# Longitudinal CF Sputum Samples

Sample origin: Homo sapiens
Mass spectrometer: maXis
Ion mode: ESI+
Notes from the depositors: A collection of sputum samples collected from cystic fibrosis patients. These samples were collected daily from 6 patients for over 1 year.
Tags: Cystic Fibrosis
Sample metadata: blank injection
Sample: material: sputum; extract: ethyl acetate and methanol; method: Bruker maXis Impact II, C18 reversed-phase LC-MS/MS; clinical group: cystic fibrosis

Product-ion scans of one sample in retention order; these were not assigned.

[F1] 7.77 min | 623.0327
104.105 <455>; 123.077 <499>; 125.988 <544>; 137.056 <671>; 181.074 <447>; 186.963 <514>; 223.090 <596>; 237.109 <731>; 245.938 <514>; 247.932 <440>; 267.121 <477>; 289.948 <507>; 290.931 <574>; 307.154 <530>; 319.153 <440>; 325.161 <455>; 329.958 <693>; 331.952 <1677>; 351.966 <858>; 352.947 <470>; 393.970 <1849>; 395.971 <686>; 413.983 <1037>; 415.970 <1521>; 416.977 <499>; 455.994 <2357>; 457.988 <544>; 475.995 <2096>; 477.991 <4273>; 478.997 <522>; 540.009 <8481>; 541.013 <1230>; 542.018 <604>; 558.021 <3012>; 602.023 <619>; 623.029 <9999>

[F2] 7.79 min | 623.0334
97.062 <697>; 99.038 <531>; 123.038 <688>; 124.037 <531>; 193.084 <758>; 223.095 <522>; 249.107 <583>; 253.109 <557>; 253.148 <557>; 267.119 <618>; 289.944 <1236>; 290.928 <1001>; 295.114 <941>; 307.155 <731>; 323.143 <1245>; 331.956 <1358>; 343.175 <723>; 351.962 <1663>; 353.964 <714>; 373.961 <705>; 381.189 <644>; 393.973 <2917>; 413.975 <2185>; 415.968 <2438>; 455.987 <2491>; 457.984 <557>; 475.999 <2559>; 477.992 <3484>; 479.001 <775>; 494.000 <540>; 540.008 <9361>; 541.016 <1707>; 542.017 <566>; 558.015 <4127>; 559.021 <1210>; 623.032 <9999>

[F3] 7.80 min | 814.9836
73.041 <321>; 123.039 <1333>; 135.113 <326>; 138.053 <911>; 168.063 <364>; 181.083 <379>; 184.072 <9999>; 185.075 <638>; 186.073 <393>; 204.081 <513>; 207.998 <1107>; 209.075 <417>; 253.106 <336>; 255.121 <312>; 264.273 <911>; 265.273 <484>; 274.092 <623>; 631.559 <350>

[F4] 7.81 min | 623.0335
97.062 <504>; 123.038 <1233>; 193.077 <461>; 195.097 <476>; 237.107 <425>; 251.125 <844>; 265.095 <519>; 267.122 <815>; 269.937 <469>; 279.119 <1118>; 279.152 <447>; 289.944 <1009>; 291.941 <606>; 311.945 <641>; 331.952 <1449>; 349.966 <418>; 391.971 <656>; 393.969 <1457>; 395.971 <440>; 413.979 <1564>; 415.985 <1298>; 455.985 <2394>; 457.991 <534>; 475.994 <2755>; 477.990 <4350>; 478.984 <548>; 540.007 <8457>; 541.009 <1435>; 558.016 <3093>; 559.029 <872>; 602.029 <433>; 623.031 <9999>

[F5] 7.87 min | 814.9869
86.095 <303>; 97.058 <370>; 109.099 <411>; 123.039 <1170>; 138.051 <854>; 168.065 <370>; 184.072 <9999>; 185.074 <619>; 186.076 <623>; 191.070 <343>; 204.085 <488>; 207.999 <1048>; 209.076 <709>; 221.115 <393>; 239.103 <316>; 251.125 <361>; 264.269 <1418>; 274.097 <388>; 292.106 <366>; 311.150 <488>; 311.184 <303>; 367.186 <321>; 443.215 <303>; 605.559 <343>

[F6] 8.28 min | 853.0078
109.094 <553>; 123.038 <687>; 138.053 <2937>; 168.062 <1725>; 184.072 <9999>; 185.078 <1058>; 186.075 <944>; 204.085 <2993>; 205.085 <553>; 252.272 <581>; 264.270 <3689>; 265.273 <743>; 321.158 <601>; 366.139 <1115>; 397.181 <619>; 807.995 <1239>

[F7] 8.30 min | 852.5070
123.045 <646>; 137.054 <843>; 138.052 <2800>; 168.062 <2856>; 169.067 <805>; 184.072 <9999>; 186.076 <1077>; 193.083 <684>; 197.074 <571>; 204.085 <4006>; 251.126 <712>; 264.271 <4458>; 267.115 <552>; 341.303 <543>; 366.140 <2135>; 632.635 <740>; 808.008 <1095>; 809.011 <534>

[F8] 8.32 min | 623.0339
97.062 <853>; 123.038 <912>; 137.055 <833>; 181.084 <725>; 184.070 <823>; 193.082 <765>; 209.079 <1078>; 247.931 <794>; 249.110 <618>; 267.124 <706>; 279.116 <608>; 283.119 <637>; 293.136 <676>; 309.171 <814>; 311.947 <725>; 321.172 <647>; 329.165 <725>; 331.957 <912>; 333.171 <853>; 333.953 <1068>; 351.965 <961>; 371.964 <618>; 373.966 <608>; 393.971 <2685>; 395.980 <872>; 413.983 <1901>; 415.972 <1842>; 439.350 <667>; 455.988 <2253>; 475.996 <2666>; 477.987 <3910>; 540.007 <9999>; 541.006 <1666>; 558.017 <4477>; 559.025 <1097>; 623.035 <7390>

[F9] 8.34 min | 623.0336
123.040 <1049>; 125.987 <541>; 179.102 <924>; 181.082 <899>; 223.092 <516>; 265.114 <591>; 269.935 <624>; 289.947 <624>; 290.925 <658>; 291.120 <549>; 292.921 <574>; 293.136 <608>; 309.129 <949>; 329.962 <758>; 331.957 <1673>; 351.176 <583>; 351.961 <1324>; 354.937 <549>; 363.177 <658>; 371.967 <608>; 373.966 <641>; 393.971 <1282>; 395.958 <683>; 413.981 <1173>; 415.970 <991>; 416.978 <566>; 439.344 <641>; 455.978 <1157>; 457.986 <774>; 475.993 <1756>; 477.002 <716>; 477.995 <2465>; 540.008 <9781>; 541.005 <1423>; 558.014 <2947>; 623.032 <9999>

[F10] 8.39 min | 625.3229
123.037 <364>; 181.081 <500>; 197.077 <330>; 289.946 <432>; 393.973 <498>; 415.974 <456>; 455.990 <558>; 475.997 <734>; 477.992 <948>; 540.008 <1782>; 541.012 <451>; 558.018 <807>; 622.030 <9999>; 623.031 <2597>

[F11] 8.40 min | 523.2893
88.034 <1355>; 95.084 <582>; 98.981 <1402>; 137.057 <908>; 155.007 <1753>; 168.005 <462>; 173.021 <1841>; 181.086 <470>; 193.079 <566>; 195.057 <494>; 195.096 <454>; 235.132 <590>; 237.114 <613>; 267.266 <685>; 291.124 <542>; 295.123 <550>; 339.290 <1929>; 341.306 <9999>; 342.308 <1929>; 354.303 <2040>

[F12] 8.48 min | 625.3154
123.037 <379>; 237.110 <379>; 309.166 <342>; 323.139 <312>; 393.975 <525>; 413.975 <767>; 455.995 <511>; 475.999 <598>; 477.987 <626>; 540.004 <1639>; 541.010 <362>; 558.019 <1123>; 622.030 <9999>; 623.033 <2372>

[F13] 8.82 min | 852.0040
86.091 <576>; 123.039 <1525>; 124.999 <408>; 138.052 <3034>; 168.065 <2368>; 184.072 <9999>; 186.078 <702>; 197.116 <499>; 204.084 <1300>; 255.120 <464>; 264.269 <2192>; 265.271 <716>; 282.279 <654>; 307.161 <478>; 366.139 <738>; 807.995 <646>

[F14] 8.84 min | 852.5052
123.039 <676>; 138.052 <1543>; 139.062 <335>; 163.070 <439>; 168.063 <1889>; 169.068 <381>; 177.088 <393>; 184.072 <9999>; 185.073 <757>; 186.075 <624>; 204.087 <1219>; 209.078 <734>; 253.106 <393>; 264.266 <1428>; 265.271 <330>; 282.285 <335>; 283.107 <399>; 323.149 <462>; 366.140 <1081>; 403.195 <434>; 630.616 <549>; 808.012 <965>

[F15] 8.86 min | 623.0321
123.038 <1722>; 123.078 <639>; 137.056 <791>; 181.086 <1267>; 184.075 <964>; 193.079 <834>; 197.080 <1126>; 236.988 <942>; 237.109 <866>; 261.134 <693>; 289.941 <1690>; 291.934 <866>; 293.155 <758>; 323.156 <725>; 331.959 <1624>; 351.962 <1115>; 353.959 <1148>; 363.190 <661>; 365.193 <693>; 373.988 <1018>; 393.973 <2231>; 395.962 <725>; 413.976 <1831>; 415.975 <3152>; 455.984 <2384>; 457.985 <920>; 475.995 <3098>; 476.997 <845>; 477.991 <5134>; 478.991 <1050>; 494.006 <856>; 540.009 <9999>; 541.006 <1559>; 558.017 <4461>; 559.031 <910>; 623.031 <9311>

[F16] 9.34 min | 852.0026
86.092 <496>; 123.037 <629>; 124.998 <597>; 138.053 <1510>; 168.063 <1610>; 181.085 <392>; 184.072 <9999>; 185.077 <709>; 186.071 <340>; 195.059 <336>; 195.101 <381>; 204.085 <1658>; 264.269 <1810>; 265.270 <332>; 282.278 <553>; 366.140 <1129>; 379.210 <332>; 630.620 <312>; 807.999 <781>

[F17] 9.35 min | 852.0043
104.103 <374>; 123.038 <502>; 133.083 <305>; 138.053 <1987>; 139.059 <399>; 168.065 <2060>; 179.105 <467>; 184.073 <9999>; 185.079 <374>; 186.046 <344>; 186.076 <1313>; 193.082 <349>; 204.086 <1643>; 209.078 <310>; 211.088 <369>; 255.120 <531>; 264.269 <2110>; 265.268 <757>; 267.121 <305>; 366.143 <865>; 367.159 <339>; 459.224 <339>; 807.996 <944>

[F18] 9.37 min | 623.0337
123.038 <1807>; 181.082 <1063>; 184.070 <1961>; 193.082 <650>; 197.074 <589>; 209.075 <1352>; 223.094 <815>; 237.108 <980>; 267.119 <1270>; 295.109 <1022>; 307.159 <609>; 309.136 <991>; 309.174 <609>; 323.147 <619>; 327.131 <609>; 331.954 <1207>; 337.124 <650>; 337.171 <1146>; 349.969 <671>; 351.144 <609>; 351.960 <1001>; 353.956 <660>; 377.167 <640>; 383.191 <712>; 393.975 <1868>; 411.984 <660>; 413.976 <2095>; 415.976 <1910>; 455.998 <1558>; 457.980 <1073>; 475.992 <2611>; 477.990 <4406>; 540.006 <9999>; 541.012 <1620>; 558.018 <2642>; 623.035 <8131>

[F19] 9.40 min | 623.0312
85.060 <607>; 123.039 <1022>; 137.054 <1311>; 179.071 <646>; 181.082 <1157>; 184.074 <655>; 209.080 <704>; 223.096 <868>; 235.129 <694>; 251.123 <1301>; 277.178 <945>; 295.120 <1128>; 295.154 <771>; 309.160 <713>; 321.165 <790>; 323.181 <694>; 325.165 <790>; 331.953 <1408>; 337.167 <829>; 353.160 <1118>; 355.169 <626>; 357.180 <597>; 365.190 <704>; 367.166 <713>; 393.973 <3035>; 413.983 <1398>; 415.972 <761>; 455.989 <2274>; 458.005 <597>; 475.991 <1937>; 477.002 <675>; 477.994 <3605>; 540.008 <9999>; 541.009 <983>; 558.023 <2478>; 623.034 <9975>

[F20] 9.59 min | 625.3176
123.041 <599>; 181.080 <606>; 209.076 <324>; 255.124 <334>; 265.105 <404>; 309.136 <352>; 309.167 <415>; 331.954 <596>; 393.972 <411>; 413.977 <334>; 455.984 <676>; 475.992 <355>; 477.996 <644>; 540.006 <1578>; 558.018 <951>; 622.031 <9999>; 623.035 <2309>

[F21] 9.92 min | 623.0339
123.038 <1549>; 137.050 <727>; 165.055 <727>; 179.101 <751>; 181.081 <1740>; 184.071 <1347>; 191.104 <739>; 193.083 <1085>; 195.100 <894>; 209.073 <989>; 223.094 <929>; 235.081 <799>; 237.107 <1001>; 267.120 <1347>; 281.114 <715>; 305.170 <751>; 307.155 <978>; 309.169 <835>; 323.146 <1419>; 329.155 <954>; 331.948 <1955>; 351.970 <787>; 353.950 <882>; 365.193 <858>; 393.973 <3516>; 413.976 <1407>; 415.975 <1538>; 455.990 <1968>; 475.998 <3968>; 477.988 <4731>; 495.996 <775>; 540.007 <9999>; 541.008 <1180>; 558.021 <3672>; 559.030 <1275>; 623.035 <6844>

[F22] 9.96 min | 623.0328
123.038 <2715>; 123.077 <1033>; 137.057 <1778>; 147.114 <817>; 181.080 <1598>; 193.085 <1622>; 209.076 <1117>; 237.115 <1478>; 249.109 <781>; 251.089 <817>; 251.129 <937>; 271.134 <781>; 281.099 <781>; 289.942 <901>; 295.113 <877>; 305.136 <841>; 311.949 <853>; 323.143 <1117>; 331.956 <913>; 337.161 <865>; 337.197 <913>; 349.169 <781>; 351.966 <805>; 353.159 <889>; 365.159 <937>; 381.195 <889>; 393.971 <1202>; 413.975 <1213>; 415.978 <937>; 455.990 <3052>; 475.991 <1585>; 477.992 <4335>; 540.006 <9999>; 541.006 <841>; 558.016 <5058>; 623.031 <8038>

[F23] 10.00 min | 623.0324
95.081 <788>; 121.100 <697>; 123.037 <1074>; 153.053 <1188>; 177.093 <720>; 179.070 <857>; 181.080 <948>; 193.084 <1451>; 197.079 <811>; 237.107 <731>; 251.126 <765>; 253.138 <674>; 267.118 <788>; 267.941 <720>; 274.935 <914>; 279.154 <914>; 289.946 <1576>; 290.927 <846>; 309.133 <686>; 321.129 <765>; 331.957 <857>; 351.146 <1017>; 363.180 <720>; 365.193 <800>; 373.967 <937>; 393.971 <1954>; 395.973 <1005>; 413.972 <948>; 415.974 <1279>; 455.985 <972>; 475.995 <2616>; 477.989 <3565>; 540.007 <9999>; 541.004 <846>; 558.017 <2309>; 623.027 <6834>

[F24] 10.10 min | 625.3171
121.062 <318>; 123.039 <801>; 137.052 <620>; 165.051 <302>; 179.104 <381>; 181.081 <774>; 197.078 <584>; 209.074 <345>; 267.121 <305>; 295.154 <420>; 323.148 <371>; 339.142 <302>; 351.959 <351>; 381.182 <351>; 393.974 <906>; 413.975 <502>; 415.974 <594>; 455.997 <305>; 477.986 <738>; 540.009 <1904>; 541.008 <400>; 558.012 <499>; 622.030 <9999>; 623.032 <2380>

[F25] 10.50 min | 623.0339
95.072 <816>; 97.062 <793>; 109.097 <735>; 123.039 <3195>; 137.055 <1850>; 164.078 <747>; 165.088 <655>; 181.081 <1563>; 184.070 <919>; 193.083 <1483>; 205.085 <1069>; 207.098 <724>; 209.078 <747>; 211.093 <793>; 237.106 <953>; 251.124 <678>; 253.145 <690>; 267.120 <1367>; 277.110 <735>; 279.122 <1551>; 293.136 <804>; 295.157 <690>; 307.155 <747>; 323.148 <827>; 339.184 <908>; 341.157 <1563>; 381.193 <781>; 413.975 <1816>; 415.978 <1138>; 455.986 <1677>; 475.988 <1379>; 477.991 <4240>; 540.009 <9999>; 541.013 <999>; 558.015 <3400>; 623.033 <7756>

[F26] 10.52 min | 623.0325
121.060 <1233>; 123.038 <2450>; 137.056 <1634>; 165.053 <1307>; 179.102 <1396>; 181.084 <2229>; 193.084 <2272>; 195.098 <1500>; 209.077 <1619>; 221.153 <1040>; 255.123 <965>; 267.122 <1188>; 293.142 <1010>; 307.142 <1188>; 309.135 <1099>; 309.168 <1367>; 321.165 <1441>; 323.151 <965>; 329.961 <1248>; 335.178 <1143>; 335.223 <1218>; 337.163 <980>; 339.141 <1114>; 339.176 <1233>; 367.170 <1114>; 393.968 <1292>; 415.974 <2972>; 455.966 <1010>; 457.983 <1278>; 475.993 <3193>; 477.999 <3609>; 478.980 <1203>; 540.006 <9999>; 541.007 <1278>; 558.015 <5124>; 623.034 <9461>

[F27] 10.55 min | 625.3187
111.041 <331>; 121.100 <304>; 123.039 <724>; 137.057 <779>; 179.065 <424>; 181.081 <386>; 191.070 <355>; 195.098 <622>; 237.108 <598>; 251.124 <376>; 253.105 <413>; 265.143 <318>; 295.157 <386>; 309.138 <325>; 323.148 <369>; 341.151 <342>; 379.173 <304>; 393.974 <571>; 413.974 <304>; 475.988 <509>; 477.992 <786>; 540.008 <1456>; 541.009 <441>; 558.021 <677>; 622.028 <9999>; 623.028 <1449>

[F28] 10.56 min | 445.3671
100.108 <538>; 109.097 <888>; 111.113 <726>; 123.039 <1025>; 123.077 <734>; 123.111 <555>; 125.058 <547>; 139.074 <854>; 179.065 <564>; 197.082 <811>; 237.111 <487>; 271.113 <547>; 389.304 <1196>; 443.346 <803>; 445.366 <9999>

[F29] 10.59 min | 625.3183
123.040 <972>; 137.056 <655>; 163.069 <383>; 179.069 <312>; 193.079 <423>; 197.082 <363>; 205.084 <308>; 221.120 <403>; 223.090 <450>; 237.107 <427>; 239.132 <395>; 251.129 <494>; 267.122 <363>; 279.159 <328>; 289.943 <336>; 295.159 <344>; 309.169 <450>; 311.146 <355>; 313.163 <300>; 323.147 <715>; 323.182 <375>; 331.954 <462>; 351.185 <415>; 373.960 <316>; 393.973 <644>; 413.978 <344>; 455.985 <352>; 475.986 <304>; 477.994 <782>; 540.005 <1615>; 541.008 <446>; 558.016 <920>; 622.030 <9999>; 623.037 <2116>

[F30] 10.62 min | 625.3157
113.056 <336>; 121.058 <532>; 123.037 <1171>; 137.056 <998>; 165.053 <350>; 181.084 <633>; 183.064 <341>; 195.098 <547>; 197.080 <542>; 209.077 <432>; 237.109 <485>; 249.110 <384>; 251.094 <331>; 255.117 <460>; 267.118 <691>; 277.176 <331>; 279.084 <365>; 279.125 <370>; 279.158 <317>; 309.128 <576>; 311.152 <389>; 321.170 <374>; 323.144 <897>; 329.153 <355>; 349.972 <355>; 369.192 <408>; 393.970 <417>; 413.974 <422>; 415.971 <321>; 455.992 <523>; 476.004 <667>; 477.988 <432>; 540.009 <1727>; 558.011 <878>; 622.029 <9999>; 623.029 <3415>

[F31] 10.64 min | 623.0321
109.059 <1026>; 121.056 <998>; 123.040 <3202>; 123.075 <971>; 137.054 <1710>; 165.051 <1259>; 165.087 <971>; 179.106 <1477>; 181.080 <1942>; 184.071 <1012>; 193.083 <971>; 207.097 <1204>; 209.079 <1545>; 223.098 <1053>; 237.108 <1477>; 251.123 <1436>; 253.109 <1163>; 255.122 <1094>; 267.122 <1409>; 309.162 <998>; 323.146 <1026>; 325.163 <1190>; 329.163 <944>; 341.159 <1136>; 365.195 <1491>; 383.216 <1012>; 393.970 <2065>; 413.976 <1395>; 415.971 <2201>; 455.989 <1545>; 475.994 <1395>; 477.988 <3761>; 540.009 <9453>; 541.014 <1915>; 558.024 <2572>; 623.034 <9999>

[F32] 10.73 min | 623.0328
123.038 <3265>; 137.055 <1312>; 181.082 <1326>; 193.085 <1238>; 194.087 <1209>; 195.098 <1501>; 209.081 <2040>; 223.094 <1968>; 237.113 <1341>; 251.124 <2376>; 255.125 <1194>; 267.127 <1341>; 269.935 <1194>; 277.137 <1020>; 307.147 <1618>; 321.133 <1137>; 323.145 <1297>; 323.181 <1181>; 331.953 <1253>; 337.165 <1122>; 339.174 <1064>; 351.959 <1559>; 363.180 <1559>; 367.179 <1341>; 369.191 <1035>; 393.971 <2623>; 413.974 <1530>; 415.964 <1428>; 455.993 <2317>; 475.993 <1515>; 477.990 <3585>; 540.009 <9052>; 541.018 <1544>; 558.019 <4300>; 620.459 <1166>; 623.029 <9999>

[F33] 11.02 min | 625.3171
121.060 <659>; 123.038 <1614>; 123.078 <556>; 137.055 <1033>; 177.085 <477>; 181.081 <901>; 193.082 <418>; 195.099 <453>; 209.075 <472>; 221.109 <497>; 237.110 <890>; 239.086 <418>; 267.109 <354>; 271.115 <369>; 274.933 <497>; 293.134 <477>; 295.153 <556>; 309.167 <379>; 311.149 <369>; 313.163 <477>; 325.165 <866>; 329.160 <521>; 331.945 <379>; 339.138 <384>; 341.156 <443>; 351.144 <340>; 367.172 <586>; 415.982 <418>; 455.983 <546>; 475.998 <521>; 477.987 <576>; 540.005 <1496>; 541.007 <369>; 558.019 <832>; 622.030 <9999>; 623.033 <2951>

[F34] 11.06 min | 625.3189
111.078 <609>; 123.038 <1461>; 137.056 <1061>; 179.066 <745>; 181.085 <851>; 183.062 <526>; 184.071 <456>; 195.098 <614>; 197.077 <749>; 209.079 <684>; 211.093 <442>; 223.098 <623>; 237.111 <1070>; 251.089 <424>; 251.123 <828>; 265.106 <447>; 267.118 <572>; 269.137 <479>; 289.944 <451>; 293.136 <428>; 295.118 <447>; 295.153 <875>; 309.133 <465>; 313.155 <461>; 323.149 <461>; 329.161 <614>; 337.170 <424>; 339.138 <424>; 393.972 <526>; 415.978 <591>; 455.990 <684>; 477.990 <828>; 540.008 <2005>; 558.016 <759>; 622.029 <9999>; 623.034 <2732>

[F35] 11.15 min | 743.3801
85.097 <1053>; 95.082 <997>; 121.096 <913>; 123.039 <3496>; 135.114 <773>; 137.054 <1351>; 153.049 <764>; 163.071 <801>; 163.111 <680>; 179.068 <1146>; 181.079 <1669>; 183.061 <680>; 184.072 <6337>; 193.080 <671>; 193.118 <857>; 195.098 <2115>; 197.077 <1351>; 207.096 <773>; 209.079 <764>; 211.094 <1267>; 223.093 <1044>; 235.129 <736>; 237.112 <1798>; 239.085 <829>; 251.127 <1230>; 253.102 <810>; 255.118 <1165>; 267.123 <1398>; 308.296 <1100>; 327.140 <773>; 383.169 <699>; 385.158 <680>; 605.551 <9999>; 606.556 <2534>; 741.507 <792>; 741.559 <829>

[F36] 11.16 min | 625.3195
123.038 <1588>; 137.056 <1117>; 169.042 <420>; 177.088 <500>; 181.084 <737>; 193.082 <840>; 195.101 <475>; 197.081 <371>; 209.076 <940>; 221.114 <450>; 223.092 <658>; 235.131 <366>; 237.108 <638>; 251.126 <366>; 255.119 <623>; 295.114 <420>; 295.152 <712>; 309.129 <514>; 309.170 <786>; 311.148 <549>; 323.149 <500>; 325.164 <732>; 353.154 <509>; 367.172 <410>; 369.189 <420>; 381.185 <504>; 385.187 <549>; 393.964 <643>; 413.984 <371>; 455.992 <529>; 477.991 <940>; 540.002 <1750>; 541.008 <608>; 558.023 <430>; 622.029 <9999>; 623.032 <2971>

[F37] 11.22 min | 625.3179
123.039 <1987>; 123.076 <463>; 137.054 <1123>; 153.050 <463>; 179.067 <573>; 181.084 <699>; 193.082 <441>; 195.098 <683>; 223.097 <529>; 225.072 <457>; 235.128 <628>; 237.111 <969>; 251.125 <545>; 253.102 <716>; 253.141 <463>; 255.120 <518>; 267.121 <567>; 279.123 <463>; 281.139 <441>; 295.149 <485>; 309.167 <595>; 321.135 <550>; 323.150 <1008>; 325.121 <501>; 325.165 <545>; 351.176 <474>; 365.187 <650>; 369.188 <864>; 393.966 <584>; 455.990 <573>; 475.993 <633>; 477.987 <1146>; 540.006 <2219>; 558.018 <870>; 622.029 <9999>; 623.032 <3315>

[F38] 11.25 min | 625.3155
121.060 <743>; 123.038 <990>; 123.076 <570>; 137.055 <702>; 165.050 <507>; 181.084 <558>; 193.082 <823>; 195.101 <507>; 197.087 <495>; 209.080 <1065>; 221.113 <455>; 237.111 <593>; 251.123 <731>; 255.118 <553>; 263.127 <599>; 275.165 <472>; 279.121 <472>; 290.930 <466>; 309.162 <501>; 325.166 <996>; 337.124 <455>; 337.164 <616>; 341.160 <691>; 351.175 <696>; 381.179 <674>; 393.972 <887>; 413.976 <696>; 415.972 <714>; 455.987 <478>; 475.991 <644>; 477.990 <1284>; 540.005 <2060>; 541.008 <541>; 558.022 <904>; 622.031 <9999>; 623.038 <2649>

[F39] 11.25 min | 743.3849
81.067 <704>; 121.061 <783>; 123.039 <2790>; 135.109 <807>; 137.055 <2023>; 153.049 <655>; 163.071 <767>; 177.086 <839>; 181.081 <983>; 184.072 <3117>; 193.080 <1390>; 195.098 <1111>; 197.117 <679>; 209.077 <1135>; 223.093 <767>; 237.107 <1295>; 247.246 <632>; 255.122 <847>; 265.251 <1007>; 267.122 <648>; 311.149 <1175>; 323.150 <695>; 325.162 <831>; 339.155 <727>; 339.290 <648>; 341.156 <775>; 351.176 <640>; 365.198 <759>; 369.188 <792>; 381.191 <799>; 385.174 <671>; 387.198 <608>; 603.541 <623>; 605.551 <9999>; 606.555 <3261>; 741.562 <743>

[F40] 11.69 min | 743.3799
95.081 <984>; 97.063 <485>; 97.095 <674>; 109.097 <710>; 111.114 <585>; 121.058 <590>; 123.038 <2279>; 137.055 <820>; 179.067 <515>; 181.083 <575>; 184.071 <1544>; 193.082 <525>; 195.099 <530>; 197.077 <545>; 209.076 <1249>; 223.089 <575>; 237.110 <1265>; 253.106 <959>; 255.122 <954>; 267.127 <500>; 267.268 <685>; 307.155 <490>; 308.296 <1529>; 323.145 <560>; 325.167 <490>; 329.156 <994>; 339.291 <845>; 341.302 <704>; 369.192 <540>; 385.173 <895>; 387.201 <595>; 399.193 <585>; 603.547 <825>; 605.550 <9999>; 606.556 <2369>; 741.600 <550>
